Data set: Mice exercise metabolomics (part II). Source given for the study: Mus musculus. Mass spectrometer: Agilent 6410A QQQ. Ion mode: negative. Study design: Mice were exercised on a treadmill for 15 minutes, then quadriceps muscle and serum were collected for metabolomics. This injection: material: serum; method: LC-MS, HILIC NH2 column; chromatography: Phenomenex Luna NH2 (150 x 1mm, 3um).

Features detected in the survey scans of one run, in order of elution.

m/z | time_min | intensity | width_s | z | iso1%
195.036 | 21.03 | 7.1e2 | 8 | - | -
285.054 | 21.04 | 7.4e2 | 7 | - | -
162.842 | 21.06 | 1.8e3 | 50 | - | -
366.893 | 21.08 | 1.7e3 | 44 | - | -
157.127 | 21.08 | 1.6e3 | 124 | - | -
261.062 | 21.08 | 1.4e3 | 23 | - | -
290.910 | 21.08 | 9.0e2 | 24 | - | -
134.900 | 21.08 | 7.5e2 | 13 | - | -
372.976 | 21.08 | 7.3e2 | 45 | - | -
268.908 | 21.08 | 7.0e2 | 10 | - | -
186.976 | 21.09 | 8.8e2 | 13 | - | -
160.846 | 21.11 | 1.6e3 | 37 | - | -
253.020 | 21.11 | 7.2e2 | 24 | - | -
156.949 | 21.13 | 1.2e3 | 34 | - | -
143.113 | 21.13 | 9.0e2 | 13 | - | -
444.247 | 21.13 | 7.0e2 | 4 | - | -
501.264 | 21.14 | 7.1e2 | 13 | - | -
160.847 | 21.16 | 1.6e3 | 16 | - | -
197.815 | 21.16 | 1.4e3 | 9 | - | -
365.892 | 21.16 | 8.7e2 | 26 | - | -
211.936 | 21.19 | 1.1e3 | 44 | - | -
352.861 | 21.19 | 9.8e2 | 31 | - | -
195.037 | 21.21 | 8.0e2 | 35 | - | -
274.889 | 21.23 | 1.1e3 | 11 | - | -
191.023 | 21.23 | 1.1e3 | 27 | - | -
365.895 | 21.23 | 7.5e2 | 16 | - | -
272.888 | 21.24 | 1.4e3 | 37 | - | -
285.106 | 21.24 | 1.2e3 | 7 | - | -
274.884 | 21.24 | 1.2e3 | 40 | - | -
289.912 | 21.26 | 1.4e3 | 53 | - | -
442.870 | 21.28 | 8.9e2 | 33 | 1 | 39
268.908 | 21.29 | 1.0e3 | 10 | - | -
198.958 | 21.33 | 1.1e3 | 29 | - | -
283.268 | 21.34 | 1.7e3 | 132 | - | -
501.268 | 21.34 | 8.0e2 | 48 | - | -
155.952 | 21.36 | 1.6e3 | 16 | - | -
260.926 | 21.36 | 1.4e3 | 8 | - | -
325.024 | 21.36 | 1.2e3 | 62 | - | -
143.113 | 21.36 | 7.3e2 | 8 | - | -
313.912 | 21.38 | 1.8e3 | 60 | - | -
